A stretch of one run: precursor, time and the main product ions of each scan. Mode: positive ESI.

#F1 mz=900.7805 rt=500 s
[184.0727, 6];[293.2100, 7];[573.4880, 15];[575.5080, 1];[599.5067, 2];[601.4437, 1];[601.5173, 9];[603.4625, 19];[603.5357, 5];[605.4822, 3];[627.4599, 5];[629.4745, 32];[631.4907, 2];[815.6998, 83];[841.6191, 1];[841.7175, 6];[842.6884, 4];[865.6971, 4];[873.4574, 1];[873.5641, 1];[873.6918, 9];[873.7551, 16];[883.7052, 9];[883.7878, 1];[900.7722, 100]

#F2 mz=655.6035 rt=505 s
[239.2377, 1];[247.2438, 1];[265.2529, 2];[267.2674, 1];[285.2787, 1];[311.2383, 2];[313.2717, 6];[339.2906, 43];[341.3061, 46];[354.2715, 1];[355.2847, 9];[356.2864, 10];[367.3240, 6];[381.2996, 20];[382.3024, 26];[383.3150, 8];[384.3191, 12];[409.3301, 2];[410.3385, 4];[549.4877, 3];[550.4913, 21];[577.5208, 1];[578.5223, 12];[605.5524, 100];[623.5638, 3];[637.6330, 3];[638.5450, 1];[640.5918, 10]

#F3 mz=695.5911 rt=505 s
[59.0615, 4];[313.2071, 1];[339.2851, 2];[341.3077, 3];[355.2841, 4];[356.2867, 5];[381.2989, 9];[382.3039, 9];[383.3109, 4];[384.3149, 3];[410.3315, 2];[549.4937, 2];[550.4952, 13];[571.4672, 1];[577.5094, 2];[577.5333, 2];[578.5245, 6];[579.5320, 2];[580.5384, 28];[599.5089, 2];[605.5471, 21];[635.4877, 2];[637.6255, 3];[640.5857, 1];[655.5733, 46];[655.6415, 17];[659.5225, 100];[659.6208, 2]

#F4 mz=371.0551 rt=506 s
[116.9668, 15];[118.9829, 1];[134.9776, 2];[152.9879, 2];[159.0138, 1];[161.0290, 3];[178.0344, 1];[184.8552, 4];[190.8802, 1];[192.8960, 2];[195.0351, 92];[237.0808, 1];[252.9563, 3];[265.2545, 3];[268.9484, 8];[295.0001, 2];[310.9961, 12];[329.0073, 24];[339.2895, 100];[353.0439, 6];[371.0542, 100]

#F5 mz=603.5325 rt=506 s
[195.0358, 7];[239.2345, 1];[265.2558, 1];[268.9497, 1];[295.0007, 1];[310.9978, 2];[311.2637, 2];[312.2937, 2];[313.2742, 54];[329.0058, 4];[339.2895, 21];[339.3265, 1];[371.0531, 21];[563.5388, 73];[581.5479, 25];[581.5815, 1];[581.5989, 1];[601.6304, 1];[603.5328, 100]

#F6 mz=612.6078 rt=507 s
[250.2501, 1];[252.2673, 6];[264.2683, 91];[282.2790, 11];[313.2737, 1];[339.2904, 2];[340.3605, 2];[563.5457, 1];[574.5881, 2];[577.5173, 2];[586.5943, 9];[603.5268, 4];[604.5433, 7];[604.6037, 100];[612.6071, 31]

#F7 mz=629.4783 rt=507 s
[251.2513, 1];[252.2674, 3];[253.2676, 3];[264.2679, 47];[265.2708, 26];[282.2785, 7];[283.2817, 4];[293.2100, 7];[339.2897, 5];[340.3623, 1];[341.3062, 5];[341.3591, 1];[356.3173, 2];[574.5878, 3];[586.5892, 4];[587.5975, 12];[594.5546, 3];[603.6970, 1];[604.6033, 43];[605.5490, 9];[605.6050, 100];[612.6024, 1];[622.6120, 5];[623.5272, 2];[623.5660, 4];[623.6193, 14];[627.4786, 2];[629.4747, 56]

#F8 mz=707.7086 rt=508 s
[59.0626, 19];[163.1482, 1];[175.1458, 1];[239.2376, 5];[245.2263, 2];[263.2358, 8];[264.2729, 1];[313.2771, 1];[337.2769, 1];[379.2838, 8];[381.3008, 11];[383.3155, 73];[407.3159, 87];[409.3283, 9];[410.3349, 2];[435.3503, 2];[436.3512, 1];[574.4958, 2];[575.5037, 100];[602.5225, 2];[603.5375, 9];[631.6202, 4];[649.6309, 2];[680.5851, 10];[705.4579, 1]

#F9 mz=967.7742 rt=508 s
[59.0625, 3];[184.0726, 11];[195.0362, 1];[786.6038, 4];[829.7135, 33];[844.5051, 1];[844.5633, 1];[844.6796, 69];[909.7143, 1];[967.7708, 100]

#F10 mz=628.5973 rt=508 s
[57.0723, 3];[239.2346, 4];[313.2742, 41];[327.2921, 25];[341.3042, 20];[355.2809, 33];[355.3228, 56];[411.3456, 10];[415.2600, 18];[551.4954, 2];[593.5524, 100];[611.5738, 5]

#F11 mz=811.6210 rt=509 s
[135.1169, 1];[149.1314, 1];[183.0652, 2];[184.0729, 6];[197.0806, 6];[221.0806, 1];[235.0960, 3];[237.1113, 1];[261.1137, 1];[263.1288, 1];[339.1974, 1];[355.1919, 1];[439.2843, 1];[617.1782, 4];[629.4612, 1];[669.4919, 1];[671.6146, 2];[697.5269, 1];[711.5447, 1];[721.6088, 10];[729.5598, 3];[743.5724, 1];[747.5718, 1];[751.6044, 1];[761.5934, 3];[779.5958, 16];[793.6154, 83];[811.6215, 100]

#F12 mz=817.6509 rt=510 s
[184.0729, 84];[185.0763, 12];[186.0775, 4];[617.1805, 6];[721.6148, 4];[729.5541, 3];[759.5743, 5];[761.5859, 3];[779.6022, 16];[793.6150, 49];[811.2102, 3];[811.6222, 100];[815.1230, 3]

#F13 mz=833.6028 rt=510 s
[184.0733, 16];[185.0766, 2];[759.5724, 2];[779.5997, 2];[793.6184, 5];[801.5867, 2];[811.6238, 10];[816.7054, 1];[817.5613, 1];[817.7116, 85];[833.6085, 100]

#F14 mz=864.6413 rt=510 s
[184.0734, 2];[670.6114, 11];[759.5730, 3];[793.6205, 2];[801.5744, 5];[811.6080, 3];[811.6545, 1];[816.7110, 2];[817.6240, 1];[817.7109, 35];[833.6090, 100]

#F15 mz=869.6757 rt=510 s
[59.0625, 3];[184.0726, 1];[197.0806, 2];[235.0963, 1];[575.5040, 1];[589.4835, 1];[613.4861, 3];[670.6118, 8];[729.5637, 3];[759.5705, 1];[793.6152, 13];[801.5801, 1];[805.6280, 1];[811.6343, 3];[817.7102, 8];[833.6075, 23];[833.7004, 1];[851.7126, 2];[864.5851, 1];[864.6777, 10];[866.9258, 1];[869.6818, 100]

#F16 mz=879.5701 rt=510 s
[184.0729, 1];[197.0819, 2];[217.0174, 5];[235.0965, 1];[550.4990, 1];[575.5078, 2];[588.4633, 1];[589.4794, 2];[613.4925, 4];[670.6151, 3];[685.5377, 47];[729.5642, 4];[738.6483, 5];[793.6169, 17];[801.5802, 1];[811.6102, 3];[811.6562, 1];[817.7090, 5];[833.6097, 13];[851.6945, 2];[851.7272, 1];[864.6530, 2];[864.7057, 2];[869.5320, 1];[869.6829, 100];[879.5698, 16]

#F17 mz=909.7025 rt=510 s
[277.2198, 2];[467.3738, 2];[489.3598, 2];[491.3743, 3];[531.4077, 2];[575.5037, 20];[577.5128, 2];[587.4677, 2];[589.4856, 10];[599.5068, 2];[613.4857, 18];[629.4808, 5];[631.4868, 2];[685.5392, 12];[738.6600, 2];[745.6039, 8];[755.6369, 2];[786.6613, 2];[793.6210, 4];[833.6149, 2];[851.7154, 10];[869.7053, 44];[879.5645, 2];[879.6695, 5];[879.7208, 5];[891.7272, 3];[904.7616, 100];[906.8397, 2]

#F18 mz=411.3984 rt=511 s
[217.0177, 100];[263.2374, 1];[407.3163, 36];[411.3986, 4]

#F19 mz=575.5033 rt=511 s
[95.0840, 2];[161.1330, 1];[217.0174, 96];[245.2233, 2];[263.2362, 2];[319.1961, 2];[319.2675, 1];[407.3170, 27];[411.0447, 16];[411.3374, 2];[411.4016, 7];[573.7001, 2];[575.5037, 100]

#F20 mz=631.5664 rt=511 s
[217.0180, 18];[250.2528, 5];[251.2555, 3];[252.2691, 3];[262.2526, 65];[263.2558, 51];[264.2683, 28];[265.2715, 18];[280.2634, 8];[281.2663, 6];[282.2780, 3];[283.2816, 3];[287.2356, 2];[407.3150, 12];[411.0465, 6];[411.3977, 3];[575.5032, 100];[601.6149, 8];[613.6105, 32];[629.5944, 2];[629.6295, 4]

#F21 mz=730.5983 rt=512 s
[203.1786, 2];[287.2361, 1];[313.2552, 2];[339.2874, 2];[383.3171, 7];[405.2961, 1];[409.3304, 12];[411.3501, 1];[429.2993, 2];[431.3179, 3];[457.3303, 6];[575.5002, 2];[597.4863, 2];[625.5238, 5];[631.5698, 5];[631.6216, 5];[683.3714, 1];[685.5377, 100];[685.6027, 1];[701.5142, 15];[713.5727, 4];[730.5976, 73]

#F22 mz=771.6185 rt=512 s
[287.2363, 2];[313.2561, 2];[383.3138, 10];[405.3032, 1];[409.3319, 17];[411.3539, 2];[431.3137, 3];[457.3339, 7];[489.3588, 4];[498.3836, 2];[575.5035, 2];[597.4907, 3];[601.5107, 1];[625.5135, 10];[630.5474, 3];[631.5600, 2];[631.5969, 4];[631.6187, 3];[631.6454, 2];[685.5352, 85];[686.5336, 2];[686.5544, 2];[701.5182, 13];[712.5507, 2];[713.5605, 4];[713.5884, 2];[730.5950, 100];[771.6158, 48]

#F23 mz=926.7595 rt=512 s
[293.2128, 1];[599.5034, 3];[601.5149, 2];[605.4774, 2];[627.4506, 1];[629.4794, 6];[668.6325, 14];[685.5401, 4];[730.6044, 4];[771.6149, 7];[792.6243, 26];[851.5869, 1];[851.6984, 100];[891.7031, 2];[909.7240, 2];[926.7459, 34]

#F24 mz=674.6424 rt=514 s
[262.2527, 19];[264.2728, 8];[280.2635, 3];[355.2826, 5];[355.3156, 2];[369.2995, 25];[383.3109, 15];[397.3350, 4];[409.3315, 27];[537.4875, 15];[537.5219, 2];[551.5002, 4];[551.5269, 2];[565.5148, 3];[565.5328, 2];[591.3813, 4];[607.5500, 3];[621.5809, 3];[638.6227, 4];[638.6549, 3];[642.2527, 3];[642.5664, 41];[656.4981, 3];[656.5256, 2];[656.5794, 14];[656.6382, 100];[657.5790, 3];[674.6397, 18]

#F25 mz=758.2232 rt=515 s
[184.0719, 8];[221.0830, 4];[281.0507, 9];[299.0592, 6];[341.0158, 4];[355.0689, 5];[359.0298, 3];[409.3306, 5];[415.0387, 3];[429.0868, 6];[435.3528, 8];[437.3650, 2];[457.3303, 3];[459.3458, 3];[503.1070, 9];[601.5190, 2];[623.5088, 6];[651.5273, 4];[651.5453, 2];[711.5511, 100];[727.5328, 24];[727.5938, 2];[739.5938, 3];[756.5073, 3];[756.5650, 25];[756.6152, 48];[756.6740, 2];[758.2234, 92]

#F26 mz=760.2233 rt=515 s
[184.0729, 20];[221.0856, 3];[225.0434, 2];[281.0506, 6];[283.0504, 2];[299.0620, 15];[300.0624, 2];[301.0565, 3];[341.0193, 3];[355.0714, 7];[357.0713, 2];[359.0284, 7];[361.0283, 2];[415.0365, 6];[417.0331, 3];[429.0895, 9];[431.0880, 4];[435.3550, 3];[503.1072, 12];[504.1076, 3];[505.1036, 6];[711.5560, 37];[727.5364, 11];[756.5582, 8];[756.6105, 21];[758.2213, 79];[758.5717, 11];[760.2233, 100]

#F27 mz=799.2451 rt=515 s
[59.0631, 2];[184.0722, 5];[217.0179, 57];[299.0617, 4];[300.0609, 2];[301.0620, 2];[359.0280, 2];[361.0280, 2];[393.0347, 3];[411.0473, 100];[417.0358, 2];[429.0927, 2];[431.0914, 2];[503.1072, 3];[505.1109, 3];[587.0585, 12];[605.0761, 29];[711.5596, 7];[727.5412, 2];[756.6125, 4];[756.6390, 2];[758.2242, 16];[758.5684, 3];[759.5768, 6];[760.2246, 51];[760.5875, 30];[781.0892, 6];[799.2495, 17]

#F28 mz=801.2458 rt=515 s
[184.0725, 3];[217.0173, 52];[218.0232, 2];[393.0325, 4];[411.0466, 100];[412.0448, 2];[413.0479, 5];[503.1143, 3];[505.1050, 4];[587.0593, 19];[589.0497, 3];[589.0774, 2];[605.0751, 34];[606.0652, 2];[711.5549, 4];[740.9948, 6];[756.6117, 2];[758.2313, 4];[758.5698, 3];[760.2216, 23];[760.5842, 14];[781.0840, 9];[783.0809, 2];[799.0811, 3];[799.1082, 11];[799.2599, 24];[799.5549, 2];[801.2427, 11]

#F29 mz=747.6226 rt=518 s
[59.0632, 10];[184.0724, 3];[317.2747, 1];[337.2767, 2];[339.2931, 1];[341.3052, 1];[365.3056, 1];[391.3234, 1];[393.3381, 1];[395.3157, 1];[395.3546, 2];[491.3690, 1];[563.5052, 1];[577.5190, 2];[606.5533, 3];[632.1676, 1];[649.5220, 1];[650.6429, 2];[657.5820, 13];[668.5845, 2];[668.6566, 4];[675.5877, 3];[691.6254, 1];[692.4264, 1];[692.5132, 2];[692.6324, 17];[729.6000, 1];[747.6206, 100]

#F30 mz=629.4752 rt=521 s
[250.2547, 3];[252.2691, 5];[264.2693, 67];[282.2795, 8];[293.2113, 10];[354.3766, 2];[588.6136, 3];[600.6097, 10];[618.5625, 2];[618.6216, 100];[629.4781, 56]

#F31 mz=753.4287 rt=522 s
[362.2730, 1];[384.3197, 2];[385.3233, 2];[389.2970, 1];[525.4842, 2];[553.5230, 2];[600.6155, 1];[618.6151, 8];[636.6341, 2];[644.6345, 8];[644.6713, 1];[656.5109, 1];[658.6107, 100];[735.5309, 1];[737.5139, 1];[737.5714, 41];[737.6406, 3];[737.6761, 1];[753.4269, 11]

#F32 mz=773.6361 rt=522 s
[59.0634, 6];[184.0731, 4];[384.3222, 2];[525.4743, 1];[553.5193, 2];[618.6207, 8];[636.6362, 2];[644.6369, 10];[658.6111, 100];[737.3809, 1];[737.5745, 42];[737.6375, 4];[753.4275, 16];[753.5063, 2];[753.5540, 12];[753.6213, 3];[753.6730, 3];[773.6400, 40]

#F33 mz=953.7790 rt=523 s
[616.5001, 1];[872.7357, 1];[907.6977, 29];[935.7387, 1];[943.6917, 1];[943.7744, 100];[953.7749, 30]

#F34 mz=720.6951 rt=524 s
[59.0625, 1];[184.0728, 2];[245.2261, 2];[263.2373, 5];[265.2524, 2];[293.2104, 5];[407.3156, 13];[409.3312, 2];[421.3313, 83];[423.3474, 84];[435.3462, 3];[579.5347, 7];[587.5021, 4];[599.5054, 28];[601.5190, 100];[615.5353, 16];[631.4899, 46];[631.5884, 5];[685.5795, 1];[703.5891, 14];[720.6970, 17]

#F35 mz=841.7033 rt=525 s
[179.1414, 1];[184.0728, 11];[185.0797, 1];[264.2680, 2];[265.2715, 1];[277.2168, 3];[407.3167, 1];[421.3317, 5];[423.3474, 7];[547.4720, 6];[561.4469, 5];[585.4555, 1];[587.4735, 2];[601.5195, 12];[613.4835, 6];[615.5337, 1];[617.1845, 1];[643.6597, 1];[647.5632, 1];[661.6635, 4];[703.6140, 1];[720.6152, 29];[720.6960, 1];[735.5908, 43];[783.5735, 3];[823.7254, 9];[839.0257, 1];[841.6976, 100]

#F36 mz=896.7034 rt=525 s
[184.0730, 11];[277.2145, 1];[423.3530, 1];[547.4709, 4];[561.4530, 3];[575.5120, 1];[587.4541, 1];[587.4908, 1];[599.4979, 3];[601.5248, 3];[613.4824, 5];[615.4991, 1];[643.6569, 1];[647.5717, 1];[661.6731, 2];[720.6109, 6];[735.5774, 7];[735.6266, 4];[756.5472, 1];[783.5917, 1];[811.6175, 1];[823.7208, 7];[841.5479, 2];[841.5816, 3];[841.6944, 68];[861.6899, 2];[879.7372, 2];[896.7140, 100]

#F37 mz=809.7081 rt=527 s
[184.0731, 24];[185.0767, 4];[217.0174, 2];[383.3154, 11];[411.0464, 3];[495.4325, 2];[496.4405, 2];[535.4341, 2];[536.4388, 4];[538.4497, 2];[551.5038, 18];[564.4696, 4];[577.5073, 3];[578.5352, 2];[592.5074, 2];[604.5402, 4];[656.5818, 7];[658.5264, 2];[697.4406, 2];[697.4947, 2];[697.6093, 56];[739.5404, 2];[749.6017, 2];[750.5119, 3];[750.5746, 2];[792.6951, 2];[799.5596, 11];[799.6617, 100]

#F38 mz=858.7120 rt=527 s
[184.0732, 12];[543.4425, 1];[545.4594, 1];[547.4705, 5];[551.5007, 1];[559.4349, 1];[561.4517, 6];[573.4899, 3];[575.5059, 6];[578.5161, 1];[585.4537, 6];[587.4736, 3];[599.5066, 2];[601.5162, 3];[603.5345, 2];[613.4824, 7];[626.5180, 1];[656.5938, 1];[697.6077, 7];[750.5179, 2];[799.6530, 10];[809.4814, 1];[809.5896, 78];[809.6987, 15];[823.6605, 1];[823.6832, 3];[841.6930, 13];[858.7064, 100]

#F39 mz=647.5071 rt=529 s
[239.2396, 2];[313.2742, 12];[341.3070, 31];[369.3379, 16];[383.2835, 1];[383.3165, 34];[453.0857, 1];[607.5643, 100];[625.5663, 5];[642.5546, 2];[642.6064, 18];[645.4606, 1];[647.5086, 76]

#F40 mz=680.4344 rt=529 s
[263.2340, 2];[264.2659, 2];[313.2713, 1];[341.3055, 7];[341.3158, 4];[369.3418, 8];[383.3199, 19];[405.2997, 2];[551.5144, 2];[573.4819, 4];[575.5037, 3];[607.3922, 2];[607.5693, 53];[632.6328, 2];[642.5092, 3];[642.5578, 2];[642.5966, 10];[647.5026, 72];[647.5566, 75];[647.6321, 3];[661.3528, 3];[661.4109, 2];[661.4774, 2];[661.5380, 100];[661.6451, 10];[661.6739, 7];[662.6304, 3];[663.4335, 4]

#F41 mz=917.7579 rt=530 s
[277.2169, 1];[599.5070, 2];[600.5095, 1];[601.5181, 1];[602.5223, 2];[604.5384, 1];[613.4827, 6];[615.4899, 2];[617.4905, 1];[617.5208, 1];[619.5000, 2];[623.5048, 3];[629.4805, 2];[630.4874, 2];[637.4818, 3];[843.7336, 26];[881.7574, 2];[882.7306, 1];[899.5503, 2];[899.7475, 100]

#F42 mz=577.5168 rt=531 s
[197.0810, 1];[237.2235, 1];[263.2382, 2];[265.2529, 1];[409.3304, 16];[573.4893, 100];[577.5206, 58]

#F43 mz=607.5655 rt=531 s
[197.0822, 1];[239.2439, 1];[247.2384, 1];[267.2664, 1];[293.2124, 1];[409.3296, 12];[573.4854, 97];[577.0860, 1];[577.3444, 1];[577.4173, 5];[577.5165, 100];[577.5917, 2];[607.5668, 52]

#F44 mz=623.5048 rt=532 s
[67.0565, 1];[81.0716, 1];[91.0552, 1];[147.1166, 1];[175.1458, 1];[177.1631, 1];[203.1788, 1];[263.2412, 1];[265.2538, 1];[269.2271, 1];[294.2102, 1];[321.2744, 1];[337.2740, 11];[391.2850, 1];[409.3326, 7];[573.4218, 1];[573.4891, 38];[575.7000, 1];[577.4407, 1];[577.5189, 37];[577.5759, 1];[605.6260, 1];[607.4892, 5];[607.5663, 40];[623.5038, 100]

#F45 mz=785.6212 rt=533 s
[59.0627, 1];[184.0734, 27];[185.0759, 2];[411.3447, 4];[437.3633, 4];[457.3269, 2];[485.3632, 2];[488.3814, 1];[575.5086, 2];[599.5069, 4];[603.5505, 2];[625.5301, 3];[653.5517, 3];[741.6104, 2];[744.4650, 1];[744.5639, 1];[758.5759, 100];[768.6213, 1];[785.6099, 61]

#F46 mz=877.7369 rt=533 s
[59.0623, 1];[184.0728, 5];[185.0766, 1];[259.2051, 1];[411.3514, 1];[437.3596, 1];[457.3375, 1];[488.3804, 1];[575.5040, 2];[577.5214, 1];[578.5200, 2];[595.4608, 1];[595.4805, 1];[597.4834, 2];[598.4899, 1];[599.4979, 1];[601.5223, 1];[603.5414, 1];[604.5457, 1];[625.5109, 2];[653.5676, 1];[744.4625, 1];[758.5700, 40];[768.6250, 1];[785.5932, 48];[859.7095, 1];[860.5884, 1];[877.7347, 100]

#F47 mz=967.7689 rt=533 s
[59.0645, 1];[575.5062, 1];[577.5130, 1];[578.5262, 2];[595.4749, 4];[597.4849, 3];[599.5080, 1];[601.5250, 3];[603.5294, 2];[604.5379, 2];[758.5696, 13];[758.6332, 4];[768.6469, 1];[785.5941, 14];[785.6425, 7];[785.6722, 2];[859.7099, 1];[877.6343, 2];[877.7371, 100];[967.7719, 46]

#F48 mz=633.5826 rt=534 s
[252.2688, 10];[253.2716, 4];[264.2690, 100];[265.2722, 39];[282.2798, 14];[283.2820, 6];[368.3882, 3];[369.3912, 2];[602.6227, 2];[603.6282, 5];[614.6235, 5];[615.6270, 19];[631.6368, 2]

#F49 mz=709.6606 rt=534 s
[59.0626, 4];[245.2265, 1];[263.2373, 4];[264.2407, 4];[407.3164, 42];[408.3203, 54];[409.3324, 21];[410.3358, 28];[411.3478, 34];[412.3517, 43];[435.3484, 6];[436.3515, 9];[575.5045, 2];[576.5072, 13];[603.5361, 15];[604.5399, 100];[633.6382, 3];[658.6494, 2];[672.6272, 51];[692.5913, 4];[707.3793, 3]

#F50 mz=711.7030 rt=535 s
[59.0625, 2];[245.2258, 2];[246.2306, 2];[263.2370, 2];[264.2419, 3];[265.2479, 2];[340.2953, 2];[407.3159, 36];[408.3193, 55];[409.3282, 31];[410.3331, 32];[411.3469, 35];[412.3510, 49];[413.3551, 8];[414.3579, 4];[435.3495, 6];[436.3535, 8];[437.3538, 2];[576.5045, 11];[578.5198, 2];[603.5383, 13];[604.5403, 100];[605.5434, 6];[606.5446, 22];[709.6209, 63];[709.6865, 2];[709.7092, 4];[711.7095, 8]

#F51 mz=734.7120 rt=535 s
[184.0726, 6];[245.2252, 2];[263.2368, 6];[265.2530, 2];[407.3167, 20];[409.3310, 9];[411.3438, 6];[412.3490, 2];[435.3478, 90];[437.3630, 88];[463.3766, 13];[489.3925, 2];[545.4539, 2];[573.4883, 12];[601.5203, 100];[604.5390, 3];[606.5444, 3];[629.5520, 26];[699.5941, 3];[709.6234, 3];[711.6227, 8];[717.6027, 20];[732.3159, 3];[732.5588, 6];[732.6140, 16];[734.7163, 2]

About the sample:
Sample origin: Rattus norvegicus
Preparation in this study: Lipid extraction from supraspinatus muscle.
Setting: right shoulder
Material: supraspinatus muscle
Health: rotator cuff tear
Time: 30 days after surgery
Dataset: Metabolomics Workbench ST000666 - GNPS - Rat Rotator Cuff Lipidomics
